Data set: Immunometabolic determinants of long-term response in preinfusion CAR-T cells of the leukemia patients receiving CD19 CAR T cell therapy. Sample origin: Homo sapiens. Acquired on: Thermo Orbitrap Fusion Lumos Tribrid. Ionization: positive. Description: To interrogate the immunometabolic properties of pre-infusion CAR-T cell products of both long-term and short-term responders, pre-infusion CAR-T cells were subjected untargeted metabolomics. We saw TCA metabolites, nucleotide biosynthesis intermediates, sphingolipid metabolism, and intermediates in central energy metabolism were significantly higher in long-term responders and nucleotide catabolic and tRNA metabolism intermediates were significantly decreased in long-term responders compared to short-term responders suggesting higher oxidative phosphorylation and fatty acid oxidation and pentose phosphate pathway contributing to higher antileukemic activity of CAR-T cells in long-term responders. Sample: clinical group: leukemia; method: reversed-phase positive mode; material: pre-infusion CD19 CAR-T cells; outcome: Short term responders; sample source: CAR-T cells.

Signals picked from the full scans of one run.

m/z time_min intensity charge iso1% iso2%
891.7838 10.45 2.1e5 - - -
203.1290 10.45 2.1e5 - - -
602.5230 10.45 2.1e5 - - -
142.0610 10.45 1.6e5 - - -
205.1196 10.45 1.6e5 - - -
857.7590 10.45 1.6e5 - - -
176.1183 10.45 1.6e5 - - -
943.7938 10.45 1.5e5 - - -
284.1619 10.45 1.5e5 - - -
123.1168 10.45 1.5e5 - - -
446.1210 10.45 1.5e5 - - -
167.1290 10.46 7.9e5 - - -
169.1084 10.46 5.7e5 - - -
139.0977 10.46 4.4e5 - - -
156.0767 10.46 3.6e5 - - -
170.0923 10.46 3.3e5 - - -
181.1449 10.46 2.7e5 - - -
154.1339 10.46 2.4e5 - - -
169.1448 10.46 2.2e5 - - -
166.1338 10.46 2.1e5 - - -
268.2384 10.46 1.9e5 - - -
208.1556 10.46 1.7e5 - - -
244.1908 10.47 7.7e5 - - -
124.0521 10.47 4.4e5 - - -
181.1587 10.47 1.6e5 - - -
111.0916 10.48 1.2e6 - - -
455.3347 10.48 1.9e5 - - -
124.0876 10.52 8.5e5 - - -
1226.8071 10.52 2.2e5 - - -
178.2845 10.53 7.2e5 - - -
137.0820 10.54 1.4e6 - - -
138.1024 10.54 1.3e6 - - -
111.0915 10.54 1.2e6 - - -
175.0978 10.54 1.2e6 - - -
179.0928 10.54 9.0e5 - - -
148.0870 10.54 8.7e5 - - -
134.0712 10.54 8.1e5 - - -
188.0931 10.54 7.3e5 - - -
189.1136 10.54 6.2e5 - - -
165.0770 10.54 5.8e5 - - -
216.1243 10.54 5.7e5 - - -
152.0818 10.54 5.5e5 - - -
167.1290 10.54 5.3e5 - - -
214.1087 10.54 5.1e5 - - -
154.0975 10.54 4.7e5 - - -
179.1292 10.54 4.5e5 - - -
162.1025 10.54 4.2e5 - - -
140.1181 10.54 3.9e5 - - -
187.0979 10.54 3.5e5 - - -
206.1036 10.54 3.3e5 - - -
183.0878 10.54 3.3e5 - - -
147.0666 10.54 3.2e5 - - -
191.0927 10.54 2.5e5 - - -
150.0662 10.54 2.1e5 - - -
193.1448 10.54 2.1e5 - - -
199.0976 10.54 1.9e5 - - -
174.1026 10.54 1.7e5 - - -
213.1128 10.54 1.5e5 - - -
121.0635 10.55 3.3e5 - - -
710.3948 10.55 1.9e5 - - -
132.0555 10.55 1.8e5 - - -
637.3058 10.56 6.3e5 1 31 -
654.3323 10.56 6.0e5 1 33 -
1227.8099 10.56 1.6e5 - - -
130.1589 10.57 1.0e6 - - -
910.8063 10.57 4.6e5 1 68 -
124.0523 10.57 4.3e5 - - -
270.2515 10.57 3.9e5 - - -
365.3203 10.57 3.8e5 1 29 -
966.6296 10.57 3.7e5 - - -
270.2612 10.57 3.5e5 - - -
135.0791 10.57 3.0e5 - - -
846.7549 10.57 2.8e5 - - -
114.0734 10.57 2.5e5 - - -
1210.8116 10.57 2.3e5 1 63 -
617.5141 10.57 2.1e5 - - -
706.3694 10.57 2.1e5 - - -
271.2459 10.57 2.0e5 - - -
227.2189 10.57 1.8e5 - - -
467.3552 10.57 1.8e5 - - -
120.0111 10.57 1.7e5 - - -
202.0884 10.57 1.7e5 - - -
1149.0717 10.62 1.7e5 1 69 -
450.3792 10.63 3.9e5 1 30 -
124.0905 10.63 1.6e5 - - -
217.1196 10.64 1.4e6 - - -
338.3419 10.64 1.1e6 1 25 -
415.3420 10.64 9.5e5 1 30 -
341.3050 10.64 3.6e5 - - -
384.3474 10.64 2.4e5 - - -
484.4076 10.64 1.7e5 - - -
182.0925 10.64 1.5e5 - - -
878.8107 10.67 3.9e5 - - -
856.4057 10.67 2.5e5 - - -
129.0658 10.68 3.7e5 - - -
679.4483 10.69 2.4e5 - - -
848.7700 10.70 7.8e5 1 57 -
850.7844 10.70 6.6e5 - - -
206.1399 10.70 5.1e5 - - -
219.1354 10.70 4.2e5 - - -
900.8007 10.70 4.2e5 - - -
892.7947 10.70 3.9e5 1 61 -
209.1033 10.70 3.9e5 - - -
218.1400 10.70 3.8e5 - - -
215.1039 10.70 3.8e5 - - -
890.7802 10.70 3.7e5 - - -
191.1291 10.70 3.5e5 - - -
365.3203 10.70 3.4e5 - - -
256.1305 10.70 3.4e5 - - -
180.1245 10.70 3.3e5 - - -
578.5226 10.70 3.3e5 - - -
233.1512 10.70 3.0e5 - - -
245.1510 10.70 2.9e5 - - -
244.1307 10.70 2.7e5 - - -
873.7707 10.70 2.6e5 - - -
423.3835 10.70 2.6e5 - - -
230.1401 10.70 2.4e5 - - -
268.1306 10.70 2.3e5 - - -
284.1619 10.70 2.3e5 - - -
205.1084 10.70 2.2e5 - - -
272.1619 10.70 2.2e5 - - -
244.1552 10.70 2.1e5 - - -
282.1463 10.70 2.1e5 - - -
124.0922 10.70 2.0e5 - - -
208.1556 10.70 1.9e5 - - -
260.1620 10.70 1.9e5 - - -
242.1399 10.70 1.8e5 - - -
247.1304 10.70 1.8e5 - - -
297.1572 10.70 1.8e5 - - -
162.0774 10.70 1.7e5 - - -
329.1575 10.70 1.7e5 - - -
205.1447 10.70 1.5e5 - - -
123.0792 10.72 1.2e6 - - -
258.1463 10.72 2.5e5 - - -
183.0877 10.72 2.5e5 - - -
950.6349 10.73 3.8e5 1 48 -
268.2387 10.73 2.1e5 - - -
130.1589 10.74 1.2e6 - - -
124.0523 10.74 4.4e5 - - -
966.6293 10.75 2.6e5 1 71 -
174.1026 10.76 1.7e5 - - -
200.0931 10.77 5.7e5 - - -
341.3051 10.77 3.6e5 - - -
159.0664 10.77 2.8e5 - - -
218.1036 10.77 2.4e5 - - -
212.0929 10.77 1.5e5 - - -
204.0878 10.77 1.5e5 - - -
178.2828 10.79 4.7e5 - - -
340.3575 10.79 1.9e5 - - -
139.0744 10.81 3.9e5 - - -
149.0951 10.81 2.2e5 - - -
169.1447 10.81 1.5e5 - - -
153.1135 10.82 1.3e6 1 7 -
138.1024 10.82 1.1e6 - - -
139.0977 10.82 3.5e5 - - -
853.2491 10.82 3.0e5 - - -
1001.2856 10.82 2.9e5 - - -
299.0618 10.82 2.7e5 - - -
853.7249 10.82 1.9e5 - - -
1222.3436 10.82 1.8e5 - - -
942.7795 10.82 1.6e5 - - -
247.1668 10.82 1.6e5 - - -
144.9822 10.83 1.1e6 - - -
924.2694 10.83 8.0e5 - - -
114.0912 10.83 5.8e5 - - -
850.2511 10.83 5.0e5 - - -
927.2680 10.83 4.7e5 - - -
366.3731 10.83 4.0e5 - - -
429.0888 10.83 3.8e5 - - -
124.0523 10.83 3.8e5 - - -
901.8021 10.83 2.4e5 - - -
202.0887 10.83 1.6e5 - - -
355.0700 10.84 1.3e6 1 28 22
638.3373 10.84 8.5e5 1 32 -
694.3997 10.84 7.6e5 1 30 -
445.1201 10.84 5.7e5 1 42 -
123.0804 10.84 4.8e5 - - -
679.3637 10.84 4.1e5 - - -
643.2925 10.84 2.7e5 1 40 -
565.2479 10.84 1.8e5 - - -
664.3528 10.84 1.7e5 - - -
308.0258 10.84 1.7e5 - - -
192.1244 10.86 1.2e6 1 11 -
371.1013 10.86 1.2e6 1 31 18
169.1083 10.86 1.1e6 - - -
128.0818 10.86 4.5e5 - - -
223.0637 10.86 3.1e5 - - -
170.0923 10.86 3.1e5 - - -
248.0590 10.86 2.8e5 - - -
197.1033 10.86 2.1e5 - - -
194.1037 10.86 1.6e5 - - -
205.1195 10.86 1.5e5 - - -
926.2683 10.87 6.6e5 - - -
115.1228 10.87 6.3e5 - - -
178.2857 10.87 4.1e5 - - -
928.2665 10.87 2.4e5 - - -
447.1183 10.87 1.5e5 - - -
950.6345 10.90 8.3e5 1 48 -
955.5899 10.90 7.1e5 1 55 -
747.5932 10.91 3.0e5 1 60 -
341.3051 10.92 8.9e5 1 26 -
395.2770 10.93 4.1e5 - - -
416.3525 10.94 1.1e6 1 29 -
359.3157 10.94 4.4e5 1 19 -
113.0708 10.95 1.1e6 - - -
136.0868 10.96 1.4e6 - - -
111.0915 10.96 1.4e6 - - -
138.1024 10.96 1.1e6 - - -
137.0821 10.96 8.8e5 - - -
173.0821 10.96 2.9e5 - - -
553.3901 10.97 1.1e6 1 28 -
607.3913 10.97 1.0e6 1 36 -
793.5274 10.97 5.3e5 1 50 -
895.7350 10.97 4.8e5 1 61 -
916.7652 10.97 3.8e5 1 76 -
921.7506 10.97 2.0e5 - - -
747.5225 10.97 2.0e5 - - -
869.7194 10.97 1.7e5 - - -
907.7725 10.97 1.5e5 - - -
706.4959 10.98 9.5e5 1 55 -
531.4080 10.98 8.8e5 1 32 -
925.2700 10.98 7.1e5 - - -
708.5102 10.98 5.0e5 - - -
551.3286 10.98 2.6e5 - - -
1072.3065 10.98 2.4e5 - - -
1154.0251 10.98 1.6e5 1 87 -
128.1181 10.99 6.1e5 - - -
1210.8107 10.99 2.5e5 1 80 -
284.2948 11.00 4.7e5 1 19 -
124.0523 11.00 3.9e5 - - -
310.3106 11.02 1.5e6 1 23 -
160.0743 11.03 1.8e5 - - -
111.0916 11.04 1.5e6 - - -
136.0868 11.04 1.3e6 - - -
709.5147 11.06 1.6e5 - - -
923.7656 11.06 1.5e5 - - -
178.2841 11.06 5.9e5 - - -
138.1024 11.09 8.5e5 - - -
124.0522 11.09 3.5e5 - - -
475.2974 11.09 2.4e5 - - -
881.7554 11.11 6.4e5 1 59 -
879.7402 11.11 6.3e5 1 67 -
915.7616 11.11 6.0e5 - - -
897.7491 11.11 5.2e5 - - -
855.7398 11.11 2.9e5 1 42 -
483.4051 11.11 2.7e5 - - -
907.7725 11.11 2.4e5 1 46 -
941.7774 11.11 2.1e5 - - -
877.7258 11.11 1.8e5 - - -
934.6399 11.12 1.2e6 1 65 20
943.7929 11.12 2.6e5 1 59 -
853.7249 11.12 2.3e5 - - -
136.0868 11.13 1.3e6 - - -
336.3262 11.13 6.0e5 1 15 -
164.1181 11.17 3.6e5 - - -
187.0979 11.17 3.5e5 - - -
160.0869 11.17 2.8e5 - - -
133.0759 11.17 2.7e5 - - -
135.0916 11.17 2.3e5 - - -
213.1131 11.17 2.3e5 - - -
165.9828 11.17 2.1e5 - - -
176.1183 11.17 2.1e5 - - -
174.1025 11.17 2.0e5 - - -
149.0950 11.17 1.9e5 - - -
226.1088 11.17 1.8e5 - - -
240.1244 11.17 1.7e5 - - -
391.2845 11.17 1.3e6 1 27 -
149.0234 11.17 7.0e5 - - -
129.0658 11.17 3.5e5 - - -
197.1033 11.17 2.1e5 - - -
217.1196 11.19 1.4e6 1 11 -
169.1083 11.19 5.5e5 - - -
138.1024 11.20 1.4e6 1 7 -
137.0821 11.20 1.3e6 - - -
150.1026 11.20 1.2e6 1 7 -
177.1135 11.20 1.1e6 - - -
179.0928 11.20 1.1e6 - - -
512.4679 11.20 9.5e5 1 40 -
148.0870 11.20 8.6e5 - - -
204.1242 11.20 7.7e5 - - -
188.0931 11.20 6.9e5 - - -
200.0931 11.20 6.8e5 - - -
229.1197 11.20 6.1e5 - - -
109.0759 11.20 6.1e5 - - -
165.0770 11.20 6.0e5 - - -
189.1135 11.20 5.7e5 - - -
152.0818 11.20 5.1e5 - - -
231.1354 11.20 4.9e5 - - -
113.1072 11.20 4.8e5 - - -
851.2520 11.20 4.4e5 - - -
173.0821 11.20 4.4e5 - - -
243.1354 11.20 4.3e5 - - -
170.0923 11.20 4.0e5 - - -
139.0977 11.20 3.7e5 - - -
125.0820 11.20 3.7e5 - - -
256.1305 11.20 3.4e5 - - -
183.0877 11.20 3.3e5 - - -
212.2373 11.20 3.3e5 - - -
241.1197 11.20 3.1e5 - - -
121.0760 11.20 3.0e5 - - -
206.1036 11.20 2.8e5 - - -
201.1135 11.20 2.8e5 - - -
228.1244 11.20 2.8e5 - - -
270.1462 11.20 2.6e5 - - -
255.1353 11.20 2.6e5 - - -
146.0713 11.20 2.5e5 - - -
258.1463 11.20 2.5e5 - - -
195.0876 11.20 2.5e5 - - -
123.0665 11.20 2.5e5 - - -
220.1193 11.20 2.5e5 - - -
484.4366 11.20 2.3e5 - - -
164.0817 11.20 2.3e5 - - -
193.1084 11.20 2.2e5 - - -
253.1195 11.20 2.1e5 - - -
124.0921 11.20 2.1e5 - - -
178.1340 11.20 2.0e5 - - -
242.1150 11.20 2.0e5 - - -
144.0768 11.20 1.8e5 - - -
248.1142 11.20 1.8e5 - - -
259.1302 11.20 1.8e5 - - -
283.1415 11.20 1.7e5 - - -
205.1083 11.20 1.6e5 - - -
242.1399 11.20 1.6e5 - - -
141.1021 11.20 1.6e5 - - -
295.1416 11.20 1.6e5 - - -
744.5537 11.20 1.6e5 - - -
232.1558 11.20 1.5e5 - - -
169.0971 11.20 1.5e5 - - -
486.4524 11.21 4.9e5 - - -
1074.3044 11.22 3.2e5 1 73 -
1073.3077 11.22 2.8e5 - - -
133.0634 11.22 1.8e5 - - -
706.3690 11.22 1.8e5 - - -
857.4058 11.22 1.8e5 - - -
871.7340 11.22 1.6e5 - - -
473.3183 11.23 2.5e5 - - -
178.2839 11.23 2.3e5 - - -
136.0868 11.24 1.5e6 - - -
152.1011 11.24 2.0e5 - - -
181.1449 11.24 1.7e5 - - -
352.3395 11.26 2.2e5 - - -
1001.2871 11.28 3.1e5 1 73 -
125.0708 11.30 6.1e5 - - -
124.0897 11.30 2.0e5 - - -
121.0634 11.31 3.6e5 - - -
135.0790 11.31 3.1e5 - - -
159.0664 11.31 2.8e5 - - -
177.0771 11.31 2.6e5 - - -
160.0743 11.31 2.4e5 - - -
162.0900 11.31 2.0e5 - - -
176.1057 11.31 1.8e5 - - -
124.0918 11.31 1.8e5 - - -
367.3360 11.33 2.4e5 1 36 -
247.1304 11.33 1.5e5 - - -
186.0774 11.33 1.5e5 - - -
245.1146 11.33 1.5e5 - - -
162.0773 11.33 1.5e5 - - -
999.2892 11.34 5.7e5 - - -
684.2033 11.34 3.7e5 1 70 51
1000.2873 11.34 6.0e5 - - -
998.2885 11.34 5.1e5 - - -
272.1618 11.34 1.9e5 - - -
138.1024 11.37 1.2e6 - - -
138.0661 11.37 5.7e5 - - -
162.1025 11.37 4.5e5 - - -
107.0603 11.37 3.4e5 - - -
139.0742 11.37 2.8e5 - - -
119.0603 11.37 2.1e5 - - -
199.0977 11.37 2.0e5 - - -
158.0712 11.37 1.7e5 - - -
212.0929 11.37 1.7e5 - - -
213.1131 11.37 1.5e5 - - -
124.0920 11.38 1.8e5 - - -
1154.0271 11.38 1.5e5 - - -
178.2832 11.40 5.9e5 - - -
124.0523 11.40 4.3e5 - - -
217.1196 11.44 1.3e6 - - -
176.0931 11.44 9.6e5 - - -
169.1083 11.44 3.3e5 - - -
928.4253 11.44 2.6e5 - - -
760.2208 11.45 1.6e5 - - -
178.2835 11.46 4.0e5 - - -
115.0501 11.47 3.3e5 - - -
125.0839 11.47 2.4e5 - - -
401.3416 11.48 9.5e5 1 32 -
138.1025 11.48 7.6e5 - - -
169.1083 11.48 3.9e5 - - -
454.4257 11.49 1.8e5 - - -
178.2838 11.50 6.2e5 - - -
136.0868 11.53 1.4e6 - - -
202.0888 11.53 1.5e5 - - -
123.0792 11.54 1.2e6 - - -
112.0504 11.54 3.1e5 - - -
193.1448 11.57 2.0e5 - - -
166.1338 11.57 1.7e5 - - -
114.1025 11.57 1.5e5 - - -
111.0916 11.60 1.4e6 1 8 -
175.0978 11.60 1.1e6 - - -
1194.8167 11.60 6.6e5 1 71 29
216.1243 11.60 5.3e5 - - -
